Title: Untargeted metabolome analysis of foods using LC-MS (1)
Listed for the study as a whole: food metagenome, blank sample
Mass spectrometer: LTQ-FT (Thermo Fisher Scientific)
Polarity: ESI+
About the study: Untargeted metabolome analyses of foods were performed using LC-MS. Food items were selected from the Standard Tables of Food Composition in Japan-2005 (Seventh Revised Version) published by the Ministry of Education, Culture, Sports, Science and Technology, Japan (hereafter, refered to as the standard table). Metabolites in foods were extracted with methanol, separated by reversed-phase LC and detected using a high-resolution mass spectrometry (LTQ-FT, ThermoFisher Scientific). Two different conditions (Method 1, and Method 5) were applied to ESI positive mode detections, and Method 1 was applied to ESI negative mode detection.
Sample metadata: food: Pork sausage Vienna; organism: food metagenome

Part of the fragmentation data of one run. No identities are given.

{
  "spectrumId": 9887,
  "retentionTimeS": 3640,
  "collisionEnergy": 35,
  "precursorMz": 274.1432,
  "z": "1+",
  "masses": [86.0423,146.9932,152.0763,188.9777],
  "heights": [23,27,71,999]
}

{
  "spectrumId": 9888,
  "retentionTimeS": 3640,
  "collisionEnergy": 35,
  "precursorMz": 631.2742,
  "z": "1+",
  "masses": [297.1329,299.1887,345.1600,464.2200,569.4683,581.4649,599.3636,613.3621],
  "heights": [36,105,30,72,102,192,999,31]
}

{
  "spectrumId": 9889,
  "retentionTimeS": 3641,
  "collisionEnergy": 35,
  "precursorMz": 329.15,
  "masses": [148.1141,241.2874,252.8602,283.1347,287.7784,301.1245,306.9368,311.1876],
  "heights": [115,29,74,136,23,999,26,731]
}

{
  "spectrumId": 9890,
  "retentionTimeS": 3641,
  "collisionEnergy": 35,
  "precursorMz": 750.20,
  "masses": [368.2350,416.0440,534.4979,535.1426,652.3760,656.5215,691.8120,696.3456,706.3565,713.4393,718.0045,732.0497,732.8737,735.6691],
  "heights": [112,237,135,397,364,195,152,462,152,339,512,999,563,238]
}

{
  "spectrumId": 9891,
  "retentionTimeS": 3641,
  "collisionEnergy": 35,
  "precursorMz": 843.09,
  "masses": [540.3141,585.2057,587.2829,656.9376,667.6592,705.3463,789.7542,809.9418],
  "heights": [975,346,359,610,223,999,833,895]
}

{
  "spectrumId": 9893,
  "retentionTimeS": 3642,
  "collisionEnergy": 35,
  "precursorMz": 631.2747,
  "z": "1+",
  "masses": [299.2519,345.1855,464.2302,569.2875,581.3872,599.3220],
  "heights": [89,26,80,159,186,999]
}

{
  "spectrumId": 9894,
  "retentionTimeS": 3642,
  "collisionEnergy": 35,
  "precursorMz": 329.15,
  "masses": [148.0610,194.0599,251.0049,252.9059,283.1089,301.2439,311.1779],
  "heights": [73,39,35,57,86,999,618]
}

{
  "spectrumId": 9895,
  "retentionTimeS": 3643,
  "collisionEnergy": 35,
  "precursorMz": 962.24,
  "masses": [655.1005,706.4949,722.5069,752.8769,758.3278,768.4987,778.9656,806.5179,899.2472,906.8702,908.1080,920.3389,926.9391,944.4030],
  "heights": [430,591,221,186,999,439,379,334,336,308,219,625,584,745]
}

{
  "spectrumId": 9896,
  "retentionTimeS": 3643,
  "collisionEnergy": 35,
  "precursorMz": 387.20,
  "masses": [114.0376,167.1004,211.1820,274.2034,297.1768,307.2449,330.9465,342.1894,351.2544,357.3576,359.3428,364.6801,368.2285,369.1681],
  "heights": [56,34,31,999,51,39,31,32,94,79,33,36,60,362]
}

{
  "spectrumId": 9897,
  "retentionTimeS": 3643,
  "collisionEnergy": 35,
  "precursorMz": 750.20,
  "masses": [376.2293,382.2224,493.5018,501.4245,550.7414,687.9035,700.7831,731.5432],
  "heights": [608,570,344,210,426,327,363,999]
}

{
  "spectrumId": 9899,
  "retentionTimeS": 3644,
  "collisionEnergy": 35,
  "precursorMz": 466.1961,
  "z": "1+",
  "masses": [239.2238,285.2412,286.1609,304.1619,319.2661,393.2478,394.3171,404.3497,406.2769,422.3778,438.3797,448.2847,449.2639,451.3535],
  "heights": [104,542,96,999,107,179,122,196,332,165,137,713,288,163]
}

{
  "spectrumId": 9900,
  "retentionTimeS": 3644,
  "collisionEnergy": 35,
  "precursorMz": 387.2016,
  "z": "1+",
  "masses": [114.0773,181.0739,233.0607,255.2422,274.1646,295.1583,298.9871,323.0881,341.0358,351.2435,356.9632,369.2600],
  "heights": [41,37,25,22,999,27,32,28,43,52,41,253]
}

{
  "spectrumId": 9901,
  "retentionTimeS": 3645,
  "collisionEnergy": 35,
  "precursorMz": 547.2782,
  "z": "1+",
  "masses": [274.2574,311.3325,410.3624,470.6621,487.5936,501.3826,503.4311,510.9814,511.7803,513.3085,515.2845,518.9922,529.1561,530.1600],
  "heights": [999,42,59,118,52,78,42,45,130,41,119,71,434,77]
}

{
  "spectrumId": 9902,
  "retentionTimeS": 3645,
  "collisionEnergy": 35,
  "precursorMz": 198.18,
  "masses": [68.9730,80.8916,82.9799,93.0703,94.8890,96.9817,107.0311,111.0012,120.9437,128.1402,135.0462,152.1596,169.9546,180.0427],
  "heights": [273,215,859,234,334,999,484,513,812,571,217,293,230,780]
}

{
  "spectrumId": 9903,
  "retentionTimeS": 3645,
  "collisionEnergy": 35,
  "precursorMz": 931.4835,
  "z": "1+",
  "masses": [247.0916,361.0823,389.3105,428.9470,466.4220,525.3943,671.3978,893.0467,913.1786],
  "heights": [68,151,182,124,999,73,243,155,312]
}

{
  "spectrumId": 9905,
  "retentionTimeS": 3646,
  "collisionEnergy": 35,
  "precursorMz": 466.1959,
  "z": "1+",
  "masses": [260.1408,285.1384,286.2335,301.0367,304.1589,393.2976,394.3949,404.2932,406.2942,422.3330,438.2321,448.2841,449.3727,451.2820],
  "heights": [101,577,93,78,999,125,136,195,238,151,200,694,363,169]
}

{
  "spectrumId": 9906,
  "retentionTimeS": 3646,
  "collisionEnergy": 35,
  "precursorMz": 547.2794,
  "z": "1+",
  "masses": [274.1985,332.8641,398.4763,433.9184,439.0892,443.3652,466.0621,485.0641,510.5886,528.3308,529.2208,530.3176,531.4635,537.8074],
  "heights": [999,58,45,52,40,63,87,43,116,165,173,82,73,77]
}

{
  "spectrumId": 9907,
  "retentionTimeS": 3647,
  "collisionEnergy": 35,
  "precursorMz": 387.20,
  "masses": [114.1049,274.1580,313.2129,327.1038,351.1436,355.2104,369.2013,370.7475,372.1432],
  "heights": [41,999,22,23,42,46,240,26,23]
}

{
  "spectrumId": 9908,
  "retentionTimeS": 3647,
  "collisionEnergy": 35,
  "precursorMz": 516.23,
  "masses": [230.9874,295.3475,328.0568,403.1252,431.1498,447.0300,464.2239,475.0328,480.0632,481.4327,487.5559,498.4632],
  "heights": [201,115,110,999,322,738,240,70,242,118,132,414]
}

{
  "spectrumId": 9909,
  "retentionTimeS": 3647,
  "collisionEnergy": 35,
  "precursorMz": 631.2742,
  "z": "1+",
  "masses": [300.3104,313.2092,464.2707,465.3196,570.3481,582.4335,596.2348,599.2990,600.3354,614.1569,616.5688,620.3943],
  "heights": [94,37,74,37,96,266,21,121,999,86,32,22]
}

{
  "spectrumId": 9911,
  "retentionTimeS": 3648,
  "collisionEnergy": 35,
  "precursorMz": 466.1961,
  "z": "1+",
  "masses": [285.1784,286.2663,301.1468,304.1547,319.2882,393.2506,394.3024,404.3761,406.1890,422.3501,438.2682,448.3040,449.2288,451.1136],
  "heights": [605,109,88,999,108,106,136,201,327,159,176,856,400,161]
}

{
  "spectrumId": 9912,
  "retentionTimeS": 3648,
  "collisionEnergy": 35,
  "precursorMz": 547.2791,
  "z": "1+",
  "masses": [256.1594,274.1235,401.8315,456.9670,475.2319,487.5208,496.8444,500.6884,506.5068,511.6808,528.5455,529.3138,531.4516,538.0345],
  "heights": [55,999,50,37,55,45,34,53,53,70,66,56,44,82]
}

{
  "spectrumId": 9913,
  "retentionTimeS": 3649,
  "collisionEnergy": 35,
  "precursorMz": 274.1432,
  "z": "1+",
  "masses": [152.0283,153.0885,162.0349,188.9936,189.9792,257.2009],
  "heights": [45,70,21,652,999,54]
}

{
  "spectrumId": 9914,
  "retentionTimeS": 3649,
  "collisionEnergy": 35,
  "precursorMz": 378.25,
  "masses": [135.1219,145.0383,150.8232,161.0816,189.9427,249.2017,289.0947,319.3041,329.1463,333.1045,342.7659,360.4443,361.2288,369.8075],
  "heights": [103,201,85,92,97,79,197,135,179,182,298,999,269,139]
}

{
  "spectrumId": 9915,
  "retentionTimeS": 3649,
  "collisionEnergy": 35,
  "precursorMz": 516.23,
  "masses": [295.8595,354.3109,371.8589,403.3276,411.3383,437.0739,458.9412,461.8466,471.4505,474.7554,490.6744,498.1782,499.2379,506.7835],
  "heights": [125,143,248,387,253,113,112,129,152,114,162,999,120,266]
}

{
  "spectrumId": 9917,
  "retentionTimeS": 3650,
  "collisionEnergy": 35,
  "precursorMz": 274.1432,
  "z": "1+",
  "masses": [85.8861,151.9232,153.0746,162.0754,172.0125,189.0029,189.9937,204.1104,257.1185],
  "heights": [28,57,66,21,20,552,999,24,72]
}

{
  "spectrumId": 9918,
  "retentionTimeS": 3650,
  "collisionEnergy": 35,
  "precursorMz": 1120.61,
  "masses": [321.9858,428.1223,433.4525,765.6185,776.4193,798.4119,990.1600,993.4589,1066.6703,1074.7330,1091.7200,1102.1488],
  "heights": [184,93,468,233,521,113,459,778,987,192,116,999]
}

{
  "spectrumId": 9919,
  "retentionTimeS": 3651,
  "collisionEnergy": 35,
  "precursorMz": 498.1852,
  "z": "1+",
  "masses": [227.2286,367.7210,406.0532,436.1501,454.4903,462.3676,464.2950,465.2818,466.0165,480.0841,481.2877,489.9982],
  "heights": [21,28,27,29,31,31,597,999,27,293,120,28]
}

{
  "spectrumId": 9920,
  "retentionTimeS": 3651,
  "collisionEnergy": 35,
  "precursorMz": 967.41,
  "masses": [402.9243],
  "heights": [999]
}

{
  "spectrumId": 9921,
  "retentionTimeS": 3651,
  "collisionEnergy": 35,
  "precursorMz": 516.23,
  "masses": [339.1586,382.9351,403.3432,454.2742,470.0637,476.4839,479.5479,480.4614,497.2255,498.2117,499.2364,500.4344,501.1185,508.1136],
  "heights": [211,393,999,105,211,188,670,149,480,378,328,119,132,168]
}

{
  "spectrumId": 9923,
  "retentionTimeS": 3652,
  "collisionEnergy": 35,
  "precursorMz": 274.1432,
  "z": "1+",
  "masses": [86.0033,87.0171,146.8948,152.0788,153.0475,161.9655,170.9801,171.9276,188.9924,190.0467,257.0830],
  "heights": [24,21,31,52,42,29,21,35,601,999,72]
}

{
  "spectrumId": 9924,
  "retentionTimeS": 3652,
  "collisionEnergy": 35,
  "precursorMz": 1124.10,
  "masses": [393.1292,743.4083,822.7064,1006.6498,1012.1469],
  "heights": [557,867,325,999,282]
}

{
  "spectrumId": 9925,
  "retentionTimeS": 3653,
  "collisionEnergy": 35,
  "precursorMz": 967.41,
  "masses": [303.7418,447.3955,457.1033,507.4534,532.1842,715.1371,809.0652,830.7626,836.8290,875.3079,904.0457,909.1039,949.8470],
  "heights": [569,198,779,205,467,110,273,999,603,205,101,698,605]
}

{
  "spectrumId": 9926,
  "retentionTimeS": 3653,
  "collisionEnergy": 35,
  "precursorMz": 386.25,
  "masses": [113.9282,368.1203,369.3427],
  "heights": [24,999,23]
}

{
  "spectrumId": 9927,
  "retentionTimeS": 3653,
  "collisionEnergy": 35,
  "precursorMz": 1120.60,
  "masses": [296.3177,726.1805,841.9257,942.4552,1101.8835],
  "heights": [999,158,231,270,93]
}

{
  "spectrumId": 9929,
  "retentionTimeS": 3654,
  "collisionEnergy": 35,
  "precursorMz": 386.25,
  "masses": [350.2533,368.1636],
  "heights": [83,999]
}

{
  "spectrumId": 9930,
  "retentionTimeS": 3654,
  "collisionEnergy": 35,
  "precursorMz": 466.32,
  "masses": [285.2194,304.2529,305.2476,319.2002,394.3668,404.3519,406.4372,412.3733,422.3368,430.2867,448.1948,449.4067,450.8435,451.8419],
  "heights": [346,291,57,57,55,60,97,197,70,604,999,171,60,59]
}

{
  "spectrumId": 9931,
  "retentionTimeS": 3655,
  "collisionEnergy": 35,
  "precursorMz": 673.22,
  "masses": [227.1682,281.2468,286.0814,287.1948,404.1782,428.9594,481.5889,518.4182,529.8757,559.9571,591.8571,611.3492,641.4547,655.4516],
  "heights": [330,246,153,171,330,145,155,141,364,175,604,219,247,999]
}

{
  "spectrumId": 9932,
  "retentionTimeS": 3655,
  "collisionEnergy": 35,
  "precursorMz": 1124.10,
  "masses": [378.6127,644.1270,705.2507,1105.8389],
  "heights": [811,217,704,999]
}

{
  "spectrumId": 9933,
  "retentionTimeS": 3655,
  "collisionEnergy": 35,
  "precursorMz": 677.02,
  "masses": [478.2260,479.3315,480.2398,500.1647,540.6242,551.5705,558.4185,573.4062,592.0085,640.2211,644.7610,658.3364,659.2906,668.1172],
  "heights": [277,391,182,223,179,262,284,221,168,302,551,999,830,219]
}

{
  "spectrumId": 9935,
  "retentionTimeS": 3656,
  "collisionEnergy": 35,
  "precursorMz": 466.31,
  "masses": [285.1611,301.3705,304.2325,353.2957,355.7021,394.3486,405.2451,412.4342,420.3174,422.3521,430.3195,438.5314,448.2628,449.3908],
  "heights": [97,28,184,23,46,51,51,27,34,26,528,45,999,82]
}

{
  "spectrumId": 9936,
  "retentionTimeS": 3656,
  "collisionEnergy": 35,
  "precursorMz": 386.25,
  "masses": [350.1562,368.1815],
  "heights": [35,999]
}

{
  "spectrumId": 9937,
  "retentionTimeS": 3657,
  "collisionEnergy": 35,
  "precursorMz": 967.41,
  "masses": [375.1244,427.3875,575.7352,630.4747,733.1340,831.7735,912.9654,921.0801,949.2720],
  "heights": [604,268,782,640,962,557,999,679,495]
}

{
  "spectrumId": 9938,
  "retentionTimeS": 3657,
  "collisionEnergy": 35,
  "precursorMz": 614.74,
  "masses": [268.1926,297.2880,311.6865,333.2703,380.8793,429.1757,463.1325,530.1429,533.5549,573.2309,578.9603,596.2477,597.2857,605.2551],
  "heights": [106,109,151,176,310,455,195,120,341,127,111,669,999,219]
}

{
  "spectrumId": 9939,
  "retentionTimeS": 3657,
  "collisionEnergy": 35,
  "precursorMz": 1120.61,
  "masses": [693.3619,770.9552,798.1960],
  "heights": [999,215,473]
}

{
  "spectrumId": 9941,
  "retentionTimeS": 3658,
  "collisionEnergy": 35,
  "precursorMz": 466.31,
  "masses": [285.1622,304.1779,305.2417,355.3873,373.2737,393.1923,404.3542,406.2679,412.3991,422.3695,430.2712,448.2774,449.1333,451.3167],
  "heights": [45,120,48,47,46,34,61,42,163,27,790,999,48,23]
}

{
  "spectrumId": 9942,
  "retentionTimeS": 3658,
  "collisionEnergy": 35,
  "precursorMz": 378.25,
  "masses": [161.1031,205.2363,238.1188,251.0168,252.1723,288.9305,293.7935,310.0415,318.2679,325.7196,342.9376,360.2157,361.1308,369.2865],
  "heights": [187,160,158,206,148,179,167,191,276,150,484,678,999,198]
}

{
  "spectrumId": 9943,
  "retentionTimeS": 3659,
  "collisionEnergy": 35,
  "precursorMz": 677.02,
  "masses": [403.2232,426.0420,436.6725,533.5265,551.4887,563.3797,613.4143,616.5715,627.3112,641.1226,645.0225,658.2671,659.2718,668.5266],
  "heights": [237,159,194,241,213,175,209,169,308,909,675,301,999,246]
}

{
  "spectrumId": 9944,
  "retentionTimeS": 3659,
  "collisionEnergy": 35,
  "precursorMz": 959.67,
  "masses": [537.8529,781.5784,784.2072,801.2438,827.6990,834.3419,847.8042,851.9842,914.9864,928.5884,936.8301,939.3926,942.6207,943.4700],
  "heights": [155,414,999,533,431,365,277,854,440,199,325,243,205,332]
}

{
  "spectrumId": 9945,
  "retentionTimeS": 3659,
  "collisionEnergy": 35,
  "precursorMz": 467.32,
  "masses": [136.8781,156.1693,161.8318,163.1785,285.3353,300.2009,309.2177,394.9309,407.3264,413.4540,429.0953,431.2223,431.9640,449.2777],
  "heights": [28,35,38,35,31,26,47,28,79,52,27,827,61,999]
}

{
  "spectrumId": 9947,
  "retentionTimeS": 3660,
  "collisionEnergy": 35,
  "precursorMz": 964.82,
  "masses": [575.1514,602.3937,656.4702,756.5165,813.3875,820.2586,856.8058,862.8400,888.6467,902.6956,915.5287,921.0459,928.3904,946.9058],
  "heights": [240,758,395,247,300,199,303,262,395,663,371,338,999,851]
}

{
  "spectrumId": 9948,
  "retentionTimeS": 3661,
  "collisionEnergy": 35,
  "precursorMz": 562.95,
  "masses": [366.1415,390.3837,431.0917,435.2167,474.0329,493.2634,499.1630,513.6677,518.3107,524.3517,526.6757,544.3539,545.4124,554.4827],
  "heights": [239,293,240,216,511,246,295,365,325,482,206,539,999,429]
}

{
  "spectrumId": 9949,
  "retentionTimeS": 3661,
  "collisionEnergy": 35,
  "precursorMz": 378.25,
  "masses": [125.1024,164.9055,169.1429,180.8088,224.0154,276.8811,288.9492,291.1250,325.0180,332.0037,342.2413,343.0754,360.2237,361.2626],
  "heights": [81,84,102,89,115,99,157,97,70,82,144,272,999,493]
}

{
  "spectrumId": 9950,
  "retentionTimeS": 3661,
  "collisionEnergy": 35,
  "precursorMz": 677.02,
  "masses": [343.0814,461.1378,480.8644,484.7877,515.3576,526.1010,538.2756,581.9854,633.4857,640.5999,652.3693,653.6613],
  "heights": [218,349,345,171,197,114,349,250,999,274,280,249]
}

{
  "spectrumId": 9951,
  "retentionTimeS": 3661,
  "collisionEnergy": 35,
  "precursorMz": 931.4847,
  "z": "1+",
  "masses": [314.3925,689.0653,709.3952,715.3624,724.0777,757.2107,817.2190,833.9872,839.1875,876.9293,888.5660,915.6572],
  "heights": [138,348,86,52,56,99,999,121,164,69,112,282]
}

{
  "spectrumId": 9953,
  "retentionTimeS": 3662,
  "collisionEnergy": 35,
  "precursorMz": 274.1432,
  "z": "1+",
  "masses": [85.9667,147.0156,151.9983,171.0569,188.9580,256.9528],
  "heights": [29,22,47,22,999,21]
}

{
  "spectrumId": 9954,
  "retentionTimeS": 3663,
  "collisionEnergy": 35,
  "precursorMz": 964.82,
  "masses": [331.1534,332.0897,617.3403,748.1962,776.0038,898.6733,947.1445],
  "heights": [584,494,524,584,999,711,769]
}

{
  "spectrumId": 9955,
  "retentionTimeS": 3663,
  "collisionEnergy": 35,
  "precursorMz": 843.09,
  "masses": [486.3914,571.3400,655.0551,694.4688,700.2451,733.2578,751.9134,787.2416,791.0648,798.2755,799.4778,824.3495,825.2589,827.5077],
  "heights": [435,335,294,223,573,376,997,830,234,424,218,484,463,999]
}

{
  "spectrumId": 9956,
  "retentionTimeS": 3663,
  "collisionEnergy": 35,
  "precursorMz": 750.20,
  "masses": [331.0062,505.2852,575.3206,596.1765,633.7135,652.3492,669.6060,676.2052,708.4614,714.6136,718.0164,718.7520,729.9357,731.3607],
  "heights": [618,330,613,288,585,779,652,531,999,946,412,446,366,282]
}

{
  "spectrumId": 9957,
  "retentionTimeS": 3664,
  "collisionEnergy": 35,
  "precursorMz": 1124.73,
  "masses": [473.7156,544.2913,617.4762,776.5999,1051.0598,1062.6838],
  "heights": [383,321,174,180,579,999]
}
